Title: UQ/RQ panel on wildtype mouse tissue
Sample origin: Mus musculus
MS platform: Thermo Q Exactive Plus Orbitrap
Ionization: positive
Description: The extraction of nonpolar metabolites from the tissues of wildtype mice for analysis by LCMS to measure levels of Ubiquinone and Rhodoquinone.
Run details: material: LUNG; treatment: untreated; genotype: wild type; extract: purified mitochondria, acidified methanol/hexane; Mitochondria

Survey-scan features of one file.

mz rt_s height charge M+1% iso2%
844.698 598 1.9e4 - - -
814.699 598 1.5e4 - - -
748.527 599 1.5e4 - - -
844.672 599 1.9e4 - - -
723.509 600 1.4e4 - - -
754.552 600 3.1e4 1 46 -
725.523 600 1.9e4 - - -
858.518 600 1.8e4 - - -
814.685 601 1.3e4 - - -
910.543 601 2.2e4 1 67 -
909.544 601 4.1e4 1 54 -
824.540 601 1.6e4 - - -
624.858 601 1.4e4 - - -
697.478 601 1.3e4 - - -
754.558 602 3.9e4 - - -
781.561 602 2.0e4 - - -
931.523 602 1.5e4 - - -
755.546 602 1.8e4 - - -
813.545 602 2.7e4 - - -
834.513 602 1.6e4 - - -
742.539 602 1.3e4 - - -
811.586 602 1.5e4 - - -
644.496 602 1.5e4 - - -
888.566 602 1.5e4 - - -
744.568 603 1.5e4 - - -
772.517 603 1.6e4 - - -
811.598 604 1.6e4 - - -
708.496 604 1.5e4 - - -
906.614 604 1.6e4 - - -
888.575 605 1.6e4 - - -
834.627 606 1.7e4 - - -
789.639 606 2.3e4 - - -
844.672 606 1.8e4 - - -
811.586 606 1.6e4 - - -
844.696 606 2.1e4 - - -
722.504 607 2.4e4 - - -
794.584 607 1.2e4 - - -
704.541 608 1.2e4 - - -
890.639 608 1.6e4 - - -
872.627 608 1.3e4 - - -
769.563 608 1.4e4 - - -
844.670 608 2.2e4 - - -
835.609 610 1.2e4 - - -
909.537 610 1.4e4 - - -
721.562 610 1.9e4 - - -
794.577 610 1.5e4 - - -
747.583 611 1.5e4 - - -
905.598 611 2.0e4 - - -
816.711 611 1.8e4 - - -
814.550 611 1.4e4 - - -
730.560 611 1.7e4 - - -
844.697 612 2.4e4 - - -
888.575 612 1.5e4 - - -
811.655 612 1.4e4 - - -
793.569 612 1.3e4 - - -
740.524 612 1.5e4 - - -
781.563 612 1.4e4 - - -
816.711 613 1.9e4 - - -
888.570 613 1.6e4 - - -
902.752 613 1.5e4 - - -
870.704 613 1.7e4 - - -
811.600 614 1.7e4 - - -
730.557 614 1.5e4 - - -
765.526 615 3.9e4 - - -
730.564 616 1.5e4 - - -
872.642 616 1.2e4 - - -
704.540 616 1.4e4 - - -
819.598 616 1.8e4 - - -
872.621 616 1.3e4 - - -
811.578 616 1.6e4 - - -
781.568 618 1.3e4 - - -
747.579 619 1.6e4 - - -
754.567 619 2.4e4 - - -
870.705 620 1.7e4 - - -
749.532 620 1.5e4 - - -
730.559 621 1.5e4 - - -
747.575 621 1.3e4 - - -
785.584 623 2.1e4 - - -
839.560 623 1.4e4 - - -
906.609 623 1.3e4 - - -
749.530 624 1.6e4 - - -
811.586 624 1.6e4 - - -
797.590 624 1.9e4 - - -
888.570 624 1.5e4 1 68 -
845.697 625 1.3e4 - - -
794.578 625 1.6e4 - - -
703.559 627 1.9e4 - - -
704.547 628 1.3e4 - - -
709.508 628 1.4e4 - - -
814.553 629 1.3e4 - - -
612.183 629 1.6e4 - - -
718.546 629 1.8e4 - - -
835.608 630 1.3e4 - - -
600.472 633 1.2e4 - - -
789.637 634 2.6e4 - - -
870.704 634 1.6e4 - - -
811.588 634 1.7e4 - - -
909.546 634 1.4e4 - - -
814.699 636 1.9e4 - - -
814.544 637 1.7e4 - - -
741.527 637 2.7e4 - - -
767.548 637 1.8e4 - - -
816.710 637 1.9e4 - - -
794.582 637 1.4e4 - - -
690.508 638 1.4e4 - - -
730.562 638 1.6e4 - - -
814.553 639 1.3e4 - - -
870.693 640 1.4e4 - - -
730.558 640 1.6e4 1 45 -
816.712 640 1.8e4 - - -
785.585 640 1.9e4 - - -
870.705 641 1.6e4 - - -
811.589 642 1.6e4 - - -
926.752 642 1.3e4 - - -
718.547 644 1.7e4 - - -
819.597 645 1.5e4 - - -
811.588 646 1.7e4 - - -
814.551 647 1.3e4 - - -
811.602 648 1.4e4 - - -
718.542 648 1.4e4 - - -
774.550 649 1.6e4 - - -
781.571 649 1.2e4 - - -
718.545 649 1.8e4 - - -
814.552 649 1.4e4 - - -
768.559 650 2.6e4 - - -
844.696 651 2.2e4 - - -
870.699 651 1.6e4 - - -
769.564 652 1.2e4 - - -
814.699 652 1.8e4 - - -
703.559 652 2.2e4 - - -
811.657 652 1.3e4 - - -
870.704 652 1.6e4 - - -
870.710 653 1.4e4 - - -
846.614 654 1.7e4 1 63 -
811.599 655 1.3e4 - - -
870.697 657 1.6e4 - - -
775.553 657 1.3e4 - - -
629.552 658 1.3e4 - - -
718.546 658 1.4e4 - - -
770.581 658 1.3e4 - - -
905.604 659 1.3e4 - - -
741.528 661 1.7e4 - - -
811.596 661 1.5e4 - - -
906.610 661 1.2e4 - - -
775.545 661 1.3e4 - - -
717.532 661 1.2e4 - - -
797.589 664 1.7e4 - - -
775.552 664 1.4e4 - - -
811.599 664 1.5e4 - - -
888.566 665 1.5e4 1 52 -
753.558 666 1.4e4 - - -
730.564 667 1.6e4 - - -
846.623 667 1.5e4 - - -
811.591 667 1.3e4 - - -
718.554 668 1.4e4 - - -
844.697 668 1.9e4 - - -
816.711 669 1.7e4 - - -
718.542 669 1.6e4 - - -
811.655 670 1.3e4 - - -
753.562 671 1.3e4 - - -
753.556 672 1.2e4 - - -
730.563 673 1.6e4 - - -
819.590 673 1.4e4 - - -
811.602 673 1.4e4 - - -
844.698 673 1.9e4 - - -
707.548 674 1.8e4 - - -
819.601 675 1.7e4 - - -
835.621 676 1.2e4 - - -
780.572 676 2.2e4 - - -
814.547 676 1.3e4 - - -
787.595 676 2.8e4 - - -
726.539 676 1.2e4 - - -
870.700 678 1.5e4 1 61 -
835.607 678 1.6e4 - - -
814.537 679 1.3e4 - - -
753.555 679 1.2e4 - - -
811.587 679 1.4e4 - - -
629.551 679 1.5e4 - - -
770.583 679 1.2e4 - - -
811.601 681 1.3e4 - - -
718.546 681 1.7e4 - - -
819.596 682 1.4e4 - - -
764.520 682 1.4e4 - - -
835.619 684 1.3e4 - - -
730.564 684 1.6e4 1 43 -
811.598 684 1.4e4 - - -
814.550 684 1.4e4 - - -
905.603 684 1.5e4 - - -
629.543 685 1.3e4 - - -
811.585 685 1.3e4 - - -
764.516 686 1.3e4 - - -
787.613 686 2.2e4 - - -
768.564 687 2.2e4 - - -
753.560 687 1.4e4 - - -
811.601 688 1.3e4 - - -
835.611 689 1.3e4 - - -
814.552 689 1.3e4 - - -
